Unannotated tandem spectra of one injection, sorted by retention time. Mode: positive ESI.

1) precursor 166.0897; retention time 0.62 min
* (103.054 1.00)
* (120.081 0.60)
* (91.053 0.12)
* (95.050 0.10)
* (105.045 0.08)
* (121.083 0.07)
* (93.068 0.06)
* (104.058 0.06)
* (79.053 0.05)
* (102.043 0.05)
* (77.034 0.04)
* (70.072 0.04)
* (119.069 0.03)

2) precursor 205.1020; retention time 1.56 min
* (146.059 1.00)
* (142.064 0.54)
* (144.078 0.52)
* (118.067 0.43)
* (143.071 0.41)
* (117.060 0.31)
* (188.071 0.27)
* (170.065 0.22)
* (130.068 0.18)
* (159.091 0.18)
* (147.063 0.16)
* (115.054 0.15)
* (160.084 0.12)
* (145.081 0.12)
* (91.050 0.11)
* (132.080 0.10)
* (127.051 0.07)
* (189.081 0.06)

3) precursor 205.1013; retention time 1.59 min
* (146.060 1.00)
* (118.065 0.62)
* (143.072 0.56)
* (115.056 0.44)
* (170.060 0.42)
* (142.062 0.36)
* (144.076 0.32)
* (132.081 0.28)
* (130.068 0.25)
* (117.057 0.25)
* (147.062 0.21)
* (116.058 0.13)
* (159.091 0.13)
* (91.052 0.11)
* (188.071 0.11)
* (155.056 0.10)
* (145.081 0.10)
* (119.062 0.09)

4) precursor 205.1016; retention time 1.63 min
* (118.064 1.00)
* (146.060 0.78)
* (143.073 0.60)
* (144.081 0.48)
* (117.058 0.37)
* (115.057 0.31)
* (170.057 0.24)
* (91.056 0.22)
* (130.066 0.21)
* (147.064 0.21)
* (132.082 0.18)
* (159.093 0.17)
* (142.065 0.14)
* (127.051 0.08)
* (189.072 0.08)
* (116.067 0.08)
* (158.119 0.07)
* (141.053 0.05)

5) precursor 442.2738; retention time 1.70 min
* (244.129 1.00)
* (230.116 0.88)
* (213.091 0.26)
* (185.164 0.24)
* (231.119 0.19)
* (173.128 0.17)
* (227.099 0.15)
* (147.078 0.13)
* (86.097 0.12)
* (169.133 0.12)
* (233.052 0.10)
* (315.110 0.09)
* (133.069 0.08)
* (129.114 0.08)
* (371.984 0.08)
* (245.138 0.07)
* (70.067 0.07)
* (197.124 0.07)

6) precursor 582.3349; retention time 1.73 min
* (215.137 1.00)
* (129.103 0.33)
* (240.133 0.23)
* (368.199 0.15)
* (216.142 0.11)
* (466.248 0.08)
* (351.159 0.07)
* (130.108 0.07)
* (343.238 0.07)
* (482.280 0.07)
* (565.292 0.07)
* (169.133 0.06)
* (210.117 0.06)
* (239.152 0.06)
* (241.139 0.06)
* (167.083 0.06)
* (465.240 0.05)
* (84.086 0.05)

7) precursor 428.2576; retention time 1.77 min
* (244.129 1.00)
* (147.077 0.40)
* (245.136 0.22)
* (227.102 0.21)
* (130.048 0.13)
* (157.135 0.08)
* (101.075 0.06)
* (198.124 0.06)
* (166.064 0.05)
* (86.094 0.05)
* (233.067 0.05)
* (392.231 0.05)
* (140.011 0.05)
* (249.063 0.05)
* (192.026 0.05)
* (328.223 0.05)
* (338.218 0.05)
* (355.225 0.04)

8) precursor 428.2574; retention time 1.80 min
* (244.131 1.00)
* (147.076 0.39)
* (245.130 0.12)
* (157.137 0.12)
* (227.102 0.10)
* (148.083 0.08)
* (86.097 0.06)
* (275.143 0.05)
* (229.106 0.04)
* (84.081 0.04)
* (187.101 0.04)
* (389.107 0.04)
* (201.097 0.04)
* (130.052 0.03)
* (185.173 0.03)
* (228.145 0.03)
* (313.168 0.03)
* (365.169 0.03)

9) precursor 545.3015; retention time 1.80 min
* (215.139 1.00)
* (230.113 0.57)
* (316.185 0.24)
* (119.078 0.21)
* (195.075 0.21)
* (147.074 0.18)
* (298.171 0.17)
* (216.142 0.16)
* (213.098 0.15)
* (212.102 0.10)
* (331.155 0.10)
* (351.858 0.10)
* (183.149 0.09)
* (153.136 0.09)
* (474.891 0.09)
* (159.067 0.08)
* (177.067 0.08)
* (374.177 0.08)

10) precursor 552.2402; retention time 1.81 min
* (203.102 1.00)
* (136.077 0.32)
* (244.135 0.14)
* (308.169 0.08)
* (251.130 0.07)
* (284.118 0.07)
* (348.672 0.07)
* (374.165 0.07)
* (137.077 0.07)
* (437.167 0.06)
* (474.197 0.06)
* (290.123 0.06)
* (414.232 0.06)
* (332.115 0.06)
* (172.073 0.05)
* (227.116 0.05)
* (379.237 0.05)
* (202.065 0.05)

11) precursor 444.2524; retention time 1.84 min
* (244.130 1.00)
* (227.110 0.62)
* (169.135 0.61)
* (173.131 0.47)
* (197.134 0.30)
* (230.115 0.26)
* (147.077 0.24)
* (308.158 0.20)
* (185.168 0.18)
* (170.145 0.16)
* (229.128 0.16)
* (231.093 0.15)
* (326.173 0.14)
* (245.131 0.14)
* (129.105 0.13)
* (169.200 0.11)
* (226.138 0.11)
* (68.972 0.11)

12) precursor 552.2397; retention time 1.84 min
* (203.102 1.00)
* (244.132 0.29)
* (136.078 0.17)
* (366.175 0.15)
* (159.077 0.13)
* (204.110 0.13)
* (207.025 0.11)
* (482.254 0.10)
* (229.158 0.10)
* (367.170 0.08)
* (336.136 0.08)
* (195.086 0.08)
* (284.118 0.08)
* (70.050 0.07)
* (202.093 0.07)
* (308.135 0.07)
* (352.684 0.07)
* (205.103 0.07)

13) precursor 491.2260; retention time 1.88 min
* (229.156 1.00)
* (182.046 0.60)
* (171.075 0.21)
* (341.182 0.18)
* (244.131 0.18)
* (183.147 0.13)
* (245.132 0.13)
* (70.066 0.11)
* (101.024 0.10)
* (199.075 0.09)
* (217.136 0.08)
* (230.154 0.07)
* (181.094 0.07)
* (283.109 0.07)
* (201.115 0.06)
* (176.042 0.06)
* (267.145 0.06)
* (221.101 0.06)

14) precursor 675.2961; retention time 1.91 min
* (332.145 1.00)
* (244.130 0.55)
* (245.079 0.53)
* (435.197 0.35)
* (235.083 0.19)
* (333.146 0.18)
* (322.118 0.16)
* (185.091 0.15)
* (344.147 0.15)
* (314.143 0.14)
* (217.080 0.12)
* (417.202 0.12)
* (407.205 0.12)
* (158.071 0.11)
* (86.097 0.11)
* (263.108 0.10)
* (157.098 0.10)
* (284.139 0.10)

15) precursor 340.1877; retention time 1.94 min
* (266.122 1.00)
* (235.084 0.79)
* (304.108 0.65)
* (110.068 0.35)
* (288.103 0.34)
* (323.146 0.30)
* (155.095 0.24)
* (227.096 0.17)
* (215.099 0.16)
* (111.057 0.16)
* (141.073 0.15)
* (265.086 0.15)
* (217.079 0.14)
* (193.064 0.14)
* (156.082 0.14)
* (148.073 0.13)
* (190.062 0.13)
* (165.076 0.13)

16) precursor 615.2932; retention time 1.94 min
* (247.113 1.00)
* (369.174 0.29)
* (240.135 0.18)
* (248.113 0.11)
* (150.060 0.09)
* (181.097 0.07)
* (209.093 0.07)
* (351.161 0.06)
* (615.289 0.06)
* (129.105 0.06)
* (249.111 0.06)
* (376.153 0.06)
* (222.125 0.05)
* (286.141 0.05)
* (466.235 0.04)
* (333.152 0.04)
* (358.161 0.04)
* (597.273 0.04)

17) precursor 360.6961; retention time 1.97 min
* (110.073 1.00)
* (116.069 0.30)
* (226.122 0.30)
* (176.122 0.27)
* (207.156 0.26)
* (84.079 0.25)
* (129.103 0.21)
* (70.067 0.20)
* (355.163 0.16)
* (86.100 0.15)
* (181.059 0.15)
* (251.152 0.14)
* (236.099 0.13)
* (166.060 0.12)
* (227.104 0.11)
* (98.092 0.11)
* (223.152 0.10)
* (199.075 0.10)

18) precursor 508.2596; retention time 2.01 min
* (227.115 1.00)
* (110.072 0.80)
* (391.209 0.63)
* (508.253 0.47)
* (419.198 0.30)
* (392.214 0.17)
* (420.207 0.14)
* (228.115 0.13)
* (490.242 0.13)
* (181.103 0.09)
* (223.159 0.09)
* (437.208 0.09)
* (209.106 0.09)
* (401.204 0.09)
* (245.132 0.09)
* (254.142 0.09)
* (166.061 0.08)
* (111.075 0.08)

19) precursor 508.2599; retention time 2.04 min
* (227.117 1.00)
* (110.072 0.96)
* (391.208 0.44)
* (419.204 0.23)
* (209.104 0.18)
* (392.209 0.16)
* (86.096 0.15)
* (166.061 0.09)
* (156.082 0.09)
* (251.148 0.08)
* (437.222 0.08)
* (420.205 0.08)
* (169.071 0.07)
* (181.102 0.07)
* (490.243 0.07)
* (373.204 0.06)
* (265.117 0.06)
* (401.185 0.06)

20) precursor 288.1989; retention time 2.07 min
* (86.096 1.00)
* (175.109 0.20)
* (215.139 0.19)
* (110.072 0.17)
* (129.107 0.14)
* (143.120 0.11)
* (72.081 0.11)
* (118.087 0.07)
* (217.132 0.07)
* (84.044 0.07)
* (139.084 0.07)
* (271.770 0.07)
* (224.826 0.06)
* (69.065 0.06)
* (185.094 0.06)
* (148.119 0.06)
* (180.056 0.06)
* (265.169 0.06)

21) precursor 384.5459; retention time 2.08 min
* (266.127 1.00)
* (215.138 1.00)
* (155.084 0.60)
* (244.166 0.51)
* (235.119 0.44)
* (110.070 0.42)
* (237.125 0.38)
* (314.659 0.37)
* (259.139 0.36)
* (127.090 0.29)
* (226.158 0.26)
* (264.143 0.26)
* (300.163 0.25)
* (243.133 0.24)
* (167.082 0.24)
* (310.129 0.24)
* (70.065 0.23)
* (147.112 0.23)

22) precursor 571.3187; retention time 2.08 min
* (230.114 1.00)
* (215.139 0.35)
* (243.134 0.22)
* (213.089 0.15)
* (231.118 0.12)
* (197.127 0.10)
* (86.096 0.08)
* (244.135 0.06)
* (217.128 0.05)
* (129.063 0.05)
* (342.197 0.05)
* (102.058 0.05)
* (314.172 0.04)
* (245.130 0.04)
* (329.188 0.04)
* (532.313 0.03)

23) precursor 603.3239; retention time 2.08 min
* (244.129 1.00)
* (197.129 0.27)
* (169.136 0.11)
* (245.134 0.10)
* (360.193 0.08)
* (603.320 0.07)
* (147.077 0.07)
* (407.194 0.07)
* (233.129 0.06)
* (504.243 0.06)
* (261.123 0.06)
* (342.184 0.05)
* (203.102 0.05)
* (231.098 0.04)
* (324.147 0.04)
* (198.127 0.03)
* (227.104 0.03)
* (136.076 0.03)

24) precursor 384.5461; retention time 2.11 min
* (110.071 1.00)
* (259.134 0.80)
* (155.085 0.69)
* (244.167 0.65)
* (215.139 0.56)
* (266.124 0.54)
* (70.067 0.44)
* (363.178 0.39)
* (217.124 0.33)
* (196.060 0.32)
* (237.127 0.31)
* (183.148 0.31)
* (195.072 0.31)
* (235.119 0.28)
* (167.078 0.27)
* (120.080 0.26)
* (249.096 0.25)
* (328.153 0.24)

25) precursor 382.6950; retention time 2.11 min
* (167.082 1.00)
* (266.125 0.94)
* (259.135 0.78)
* (215.141 0.74)
* (244.166 0.67)
* (110.073 0.65)
* (235.119 0.62)
* (70.066 0.54)
* (249.098 0.52)
* (196.062 0.49)
* (272.155 0.47)
* (147.113 0.46)
* (237.135 0.44)
* (155.093 0.39)
* (217.129 0.38)
* (301.156 0.38)
* (245.166 0.37)
* (185.091 0.36)

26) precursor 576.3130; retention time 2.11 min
* (217.118 1.00)
* (314.169 0.64)
* (363.178 0.57)
* (266.128 0.48)
* (245.124 0.28)
* (235.120 0.28)
* (428.217 0.27)
* (226.113 0.25)
* (110.072 0.25)
* (155.096 0.22)
* (234.109 0.19)
* (252.151 0.18)
* (364.183 0.17)
* (354.168 0.16)
* (315.167 0.15)
* (405.726 0.14)
* (429.210 0.14)
* (346.153 0.13)

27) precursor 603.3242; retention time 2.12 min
* (244.129 1.00)
* (197.132 0.17)
* (147.075 0.12)
* (233.127 0.11)
* (217.121 0.10)
* (407.193 0.10)
* (261.124 0.09)
* (489.243 0.09)
* (227.107 0.09)
* (245.129 0.08)
* (169.137 0.07)
* (136.076 0.06)
* (229.119 0.06)
* (326.170 0.06)
* (314.172 0.05)
* (70.067 0.05)
* (130.048 0.05)
* (441.232 0.05)

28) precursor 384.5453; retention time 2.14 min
* (215.139 1.00)
* (110.070 0.53)
* (244.167 0.52)
* (155.089 0.50)
* (266.126 0.38)
* (259.133 0.36)
* (217.132 0.35)
* (363.179 0.22)
* (195.079 0.22)
* (167.081 0.21)
* (272.162 0.20)
* (196.067 0.20)
* (235.122 0.19)
* (127.086 0.18)
* (207.123 0.18)
* (264.133 0.17)
* (249.098 0.15)
* (221.105 0.14)

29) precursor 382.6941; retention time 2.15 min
* (215.138 1.00)
* (235.119 0.82)
* (196.059 0.75)
* (272.158 0.69)
* (266.123 0.68)
* (244.168 0.66)
* (155.091 0.49)
* (110.071 0.48)
* (363.176 0.46)
* (147.114 0.42)
* (70.066 0.41)
* (249.100 0.38)
* (195.075 0.35)
* (237.126 0.35)
* (84.044 0.32)
* (185.092 0.32)
* (101.069 0.31)
* (259.130 0.28)

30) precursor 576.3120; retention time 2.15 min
* (217.119 1.00)
* (314.171 0.95)
* (266.124 0.85)
* (363.186 0.52)
* (315.168 0.41)
* (110.072 0.35)
* (235.120 0.34)
* (428.212 0.29)
* (120.080 0.27)
* (331.162 0.20)
* (259.145 0.19)
* (155.095 0.18)
* (545.323 0.17)
* (405.714 0.17)
* (211.146 0.16)
* (573.317 0.14)
* (500.235 0.14)
* (249.098 0.14)

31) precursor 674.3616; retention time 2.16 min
* (244.131 1.00)
* (245.132 0.14)
* (504.246 0.12)
* (233.131 0.10)
* (261.122 0.10)
* (147.074 0.07)
* (268.167 0.05)
* (227.101 0.05)
* (234.137 0.03)

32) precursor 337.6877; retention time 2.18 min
* (244.132 1.00)
* (147.075 0.71)
* (233.130 0.66)
* (136.074 0.55)
* (227.103 0.40)
* (72.083 0.35)
* (70.068 0.25)
* (143.118 0.25)
* (84.044 0.17)
* (245.125 0.17)
* (171.111 0.17)
* (234.137 0.15)
* (98.061 0.15)
* (261.125 0.13)
* (166.093 0.10)
* (119.054 0.09)
* (151.089 0.09)
* (282.177 0.09)

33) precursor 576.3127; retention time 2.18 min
* (314.174 1.00)
* (217.120 0.60)
* (266.127 0.41)
* (110.071 0.30)
* (363.183 0.30)
* (259.135 0.30)
* (235.124 0.27)
* (315.162 0.27)
* (428.219 0.26)
* (195.113 0.17)
* (331.156 0.17)
* (155.091 0.16)
* (245.129 0.16)
* (406.225 0.15)
* (183.152 0.13)
* (120.084 0.13)
* (405.722 0.12)
* (244.135 0.12)

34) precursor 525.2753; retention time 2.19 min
* (244.129 1.00)
* (245.137 0.36)
* (147.079 0.29)
* (227.100 0.23)
* (226.119 0.22)
* (115.083 0.20)
* (130.054 0.16)
* (211.107 0.15)
* (255.156 0.13)
* (341.222 0.13)
* (70.064 0.13)
* (266.126 0.11)
* (150.097 0.11)
* (314.181 0.11)
* (292.681 0.11)
* (185.130 0.10)
* (380.144 0.10)
* (413.222 0.10)

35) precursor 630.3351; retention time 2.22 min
* (244.132 1.00)
* (415.220 0.30)
* (369.190 0.14)
* (245.123 0.13)
* (284.123 0.13)
* (186.121 0.12)
* (387.198 0.10)
* (391.194 0.10)
* (630.328 0.10)
* (227.102 0.10)
* (147.078 0.08)
* (484.258 0.08)
* (129.104 0.08)
* (155.086 0.07)
* (217.109 0.07)
* (241.133 0.07)
* (120.080 0.06)
* (169.101 0.06)

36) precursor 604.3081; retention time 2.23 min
* (261.124 1.00)
* (326.172 0.76)
* (227.106 0.73)
* (233.133 0.68)
* (169.137 0.60)
* (197.128 0.57)
* (489.239 0.52)
* (136.076 0.44)
* (327.181 0.28)
* (229.119 0.26)
* (441.238 0.25)
* (360.187 0.23)
* (461.237 0.22)
* (342.180 0.21)
* (234.134 0.19)
* (462.240 0.16)
* (245.114 0.14)
* (244.126 0.13)

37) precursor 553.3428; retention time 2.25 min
* (244.129 1.00)
* (245.114 0.94)
* (211.144 0.51)
* (229.157 0.25)
* (183.152 0.21)
* (230.110 0.13)
* (283.148 0.13)
* (310.206 0.13)
* (246.135 0.12)
* (326.210 0.11)
* (70.065 0.11)
* (136.072 0.11)
* (330.190 0.10)
* (169.137 0.10)
* (120.083 0.10)
* (185.086 0.09)
* (267.139 0.09)
* (365.389 0.09)

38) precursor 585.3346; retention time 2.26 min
* (344.182 1.00)
* (227.107 0.49)
* (226.120 0.39)
* (314.177 0.34)
* (486.253 0.27)
* (229.128 0.20)
* (247.126 0.19)
* (155.097 0.18)
* (201.124 0.18)
* (242.151 0.18)
* (199.103 0.17)
* (339.200 0.17)
* (244.130 0.15)
* (245.120 0.14)
* (345.195 0.14)
* (363.171 0.14)
* (351.195 0.13)
* (410.711 0.12)

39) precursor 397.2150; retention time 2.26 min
* (229.153 1.00)
* (213.122 0.14)
* (169.067 0.12)
* (205.121 0.11)
* (296.125 0.11)
* (266.120 0.11)
* (200.113 0.11)
* (353.234 0.10)
* (215.143 0.10)
* (388.705 0.10)
* (165.088 0.10)
* (250.090 0.10)
* (382.235 0.09)
* (86.097 0.09)
* (109.064 0.09)
* (203.098 0.09)
* (217.085 0.09)
* (302.998 0.09)

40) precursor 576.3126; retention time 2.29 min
* (217.126 1.00)
* (428.213 0.94)
* (314.169 0.89)
* (363.177 0.43)
* (120.081 0.39)
* (245.130 0.36)
* (331.164 0.35)
* (226.120 0.32)
* (266.123 0.32)
* (211.146 0.26)
* (229.151 0.25)
* (429.223 0.25)
* (235.121 0.23)
* (183.147 0.20)
* (110.076 0.17)
* (198.122 0.17)
* (259.134 0.17)
* (203.086 0.16)

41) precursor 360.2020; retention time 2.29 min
* (229.155 1.00)
* (230.157 0.16)
* (183.148 0.13)
* (84.046 0.09)
* (116.076 0.08)
* (70.063 0.08)
* (185.129 0.07)
* (226.117 0.07)
* (125.069 0.07)
* (312.198 0.07)
* (200.997 0.05)
* (186.084 0.05)
* (204.118 0.05)
* (328.177 0.05)
* (110.075 0.05)
* (158.096 0.05)
* (120.075 0.05)
* (138.124 0.05)

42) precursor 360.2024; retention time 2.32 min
* (229.155 1.00)
* (70.067 0.24)
* (110.067 0.15)
* (230.160 0.14)
* (293.151 0.09)
* (245.121 0.08)
* (181.096 0.08)
* (183.154 0.08)
* (307.162 0.08)
* (239.105 0.08)
* (318.151 0.08)
* (116.070 0.07)
* (140.139 0.07)
* (261.292 0.07)
* (166.097 0.06)
* (175.062 0.06)
* (196.147 0.06)
* (86.095 0.06)

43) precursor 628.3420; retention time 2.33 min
* (415.223 1.00)
* (284.124 0.63)
* (155.083 0.23)
* (186.124 0.16)
* (229.148 0.16)
* (416.219 0.13)
* (102.052 0.11)
* (302.132 0.10)
* (243.133 0.10)
* (127.090 0.09)
* (318.169 0.09)
* (261.141 0.08)
* (156.088 0.08)
* (214.115 0.08)
* (285.123 0.08)
* (191.127 0.07)
* (397.204 0.07)
* (286.177 0.07)

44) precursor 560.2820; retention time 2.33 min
* (245.115 1.00)
* (169.096 0.38)
* (229.156 0.15)
* (141.103 0.12)
* (360.196 0.10)
* (298.154 0.07)
* (246.126 0.07)
* (392.190 0.07)
* (266.125 0.07)
* (120.083 0.06)
* (299.163 0.06)
* (215.140 0.05)
* (263.136 0.05)
* (244.128 0.05)
* (218.139 0.05)
* (230.145 0.05)
* (175.113 0.05)
* (388.215 0.04)

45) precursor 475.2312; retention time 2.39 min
* (229.155 1.00)
* (171.075 0.18)
* (219.080 0.17)
* (230.161 0.11)
* (70.064 0.05)
* (183.151 0.04)
* (153.068 0.03)
* (247.077 0.03)

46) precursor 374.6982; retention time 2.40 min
* (167.083 1.00)
* (244.164 0.74)
* (217.132 0.46)
* (185.093 0.35)
* (168.081 0.27)
* (70.067 0.25)
* (122.065 0.22)
* (147.112 0.21)
* (130.086 0.18)
* (84.044 0.17)
* (188.072 0.16)
* (245.166 0.15)
* (233.091 0.13)
* (104.057 0.12)
* (140.070 0.12)
* (101.069 0.11)
* (229.158 0.10)
* (242.125 0.10)

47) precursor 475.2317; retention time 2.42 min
* (229.155 1.00)
* (171.076 0.28)
* (219.081 0.19)
* (230.155 0.15)
* (104.053 0.07)
* (183.150 0.06)
* (153.072 0.06)
* (70.068 0.04)
* (159.061 0.04)
* (126.055 0.03)

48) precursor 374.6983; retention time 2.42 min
* (244.165 1.00)
* (167.082 0.77)
* (217.131 0.44)
* (185.092 0.43)
* (233.095 0.29)
* (147.113 0.28)
* (70.066 0.26)
* (120.082 0.15)
* (226.156 0.15)
* (122.063 0.14)
* (229.155 0.14)
* (149.114 0.14)
* (328.168 0.09)
* (210.078 0.09)
* (84.081 0.09)
* (195.075 0.08)
* (182.086 0.08)
* (253.164 0.08)

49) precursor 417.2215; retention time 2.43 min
* (155.082 1.00)
* (127.088 0.66)
* (70.065 0.25)
* (217.132 0.18)
* (257.145 0.12)
* (274.155 0.11)
* (116.072 0.09)
* (120.084 0.08)
* (209.102 0.07)
* (401.232 0.07)
* (351.195 0.07)
* (223.185 0.06)
* (182.070 0.06)
* (188.068 0.06)
* (251.125 0.06)
* (285.203 0.06)
* (183.139 0.06)
* (201.123 0.06)

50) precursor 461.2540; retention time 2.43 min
* (229.155 1.00)
* (157.098 0.33)
* (205.099 0.11)
* (183.150 0.10)
* (230.153 0.09)
* (263.141 0.08)
* (360.203 0.08)
* (158.105 0.07)
* (70.069 0.07)
* (284.132 0.06)
* (264.132 0.04)
* (326.147 0.04)
* (266.118 0.04)
* (324.151 0.04)
* (165.096 0.04)
* (211.144 0.04)
* (316.220 0.04)
* (257.129 0.04)

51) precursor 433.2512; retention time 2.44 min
* (263.138 1.00)
* (264.143 0.18)
* (217.137 0.13)
* (166.084 0.12)
* (72.082 0.11)
* (167.092 0.10)
* (317.162 0.08)
* (84.081 0.07)
* (116.076 0.07)
* (127.087 0.07)
* (155.080 0.07)
* (245.143 0.07)
* (294.131 0.07)
* (112.114 0.06)
* (342.168 0.06)
* (73.026 0.06)
* (70.067 0.06)
* (131.048 0.06)

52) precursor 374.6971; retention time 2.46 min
* (167.081 1.00)
* (244.163 0.73)
* (217.133 0.45)
* (185.093 0.41)
* (120.079 0.30)
* (130.084 0.22)
* (140.073 0.15)
* (209.130 0.15)
* (147.115 0.12)
* (233.096 0.12)
* (218.133 0.10)
* (197.123 0.09)
* (195.076 0.09)
* (129.098 0.09)
* (182.085 0.09)
* (183.091 0.08)
* (122.065 0.08)
* (243.137 0.07)

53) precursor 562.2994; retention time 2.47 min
* (229.156 1.00)
* (230.161 0.16)
* (185.091 0.10)
* (360.196 0.10)
* (217.122 0.07)
* (175.111 0.06)
* (300.153 0.06)
* (316.133 0.06)
* (104.058 0.05)
* (70.066 0.04)
* (203.099 0.03)
* (361.190 0.03)
* (226.132 0.03)
* (245.116 0.03)

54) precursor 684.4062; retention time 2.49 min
* (230.115 1.00)
* (243.135 0.74)
* (356.219 0.40)
* (215.139 0.20)
* (244.137 0.13)
* (213.086 0.09)
* (231.116 0.08)
* (329.185 0.07)
* (357.221 0.06)
* (427.290 0.05)
* (455.282 0.04)
* (185.167 0.04)
* (86.097 0.04)

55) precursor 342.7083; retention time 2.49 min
* (215.139 1.00)
* (243.138 0.96)
* (213.089 0.38)
* (86.096 0.36)
* (230.113 0.12)
* (110.071 0.12)
* (216.144 0.11)
* (102.055 0.10)
* (70.067 0.10)
* (84.046 0.09)
* (211.139 0.08)
* (87.100 0.07)
* (214.093 0.07)
* (229.158 0.07)
* (244.138 0.06)
* (245.128 0.06)
* (268.136 0.06)
* (338.242 0.05)

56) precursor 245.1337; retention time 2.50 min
* (154.075 1.00)
* (120.083 0.50)
* (172.110 0.39)
* (155.076 0.29)
* (103.051 0.24)
* (245.131 0.22)
* (189.140 0.19)
* (217.132 0.19)
* (112.026 0.11)
* (228.107 0.11)
* (144.075 0.11)
* (199.113 0.11)
* (214.072 0.10)
* (70.064 0.09)
* (110.072 0.09)
* (170.080 0.09)
* (178.137 0.09)
* (126.083 0.08)

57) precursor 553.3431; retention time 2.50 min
* (229.156 1.00)
* (326.208 0.67)
* (212.101 0.35)
* (327.209 0.21)
* (309.140 0.17)
* (325.188 0.15)
* (239.132 0.13)
* (211.143 0.11)
* (86.097 0.11)
* (200.142 0.10)
* (308.158 0.09)
* (244.135 0.08)
* (310.145 0.08)
* (553.347 0.08)
* (228.129 0.07)
* (155.115 0.07)
* (230.153 0.07)
* (195.105 0.07)

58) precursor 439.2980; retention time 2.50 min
* (229.156 1.00)
* (326.209 0.61)
* (211.143 0.40)
* (183.152 0.21)
* (86.098 0.18)
* (70.066 0.14)
* (327.205 0.13)
* (230.153 0.10)
* (184.149 0.05)
* (215.137 0.05)
* (126.056 0.05)
* (336.895 0.04)
* (185.155 0.04)
* (196.115 0.04)
* (324.233 0.03)
* (139.122 0.03)
* (217.123 0.03)
* (237.118 0.03)

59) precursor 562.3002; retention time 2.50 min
* (229.156 1.00)
* (185.093 0.18)
* (230.160 0.11)
* (361.199 0.11)
* (183.151 0.10)
* (217.121 0.10)
* (104.050 0.08)
* (360.191 0.07)
* (314.116 0.07)
* (263.145 0.07)
* (312.160 0.07)
* (203.108 0.06)
* (213.087 0.06)
* (378.158 0.06)
* (359.902 0.06)
* (173.128 0.05)
* (255.146 0.05)
* (403.202 0.05)

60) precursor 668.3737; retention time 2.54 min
* (229.155 1.00)
* (212.104 0.52)
* (440.248 0.27)
* (230.158 0.14)
* (167.082 0.11)
* (309.146 0.10)
* (184.109 0.09)
* (201.122 0.07)
* (343.200 0.05)
* (326.177 0.05)
* (213.105 0.04)
* (441.248 0.04)
* (423.223 0.04)
* (195.076 0.04)

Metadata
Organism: Pseudomonas aeruginosa
Instrument: microTOF LC
Preparation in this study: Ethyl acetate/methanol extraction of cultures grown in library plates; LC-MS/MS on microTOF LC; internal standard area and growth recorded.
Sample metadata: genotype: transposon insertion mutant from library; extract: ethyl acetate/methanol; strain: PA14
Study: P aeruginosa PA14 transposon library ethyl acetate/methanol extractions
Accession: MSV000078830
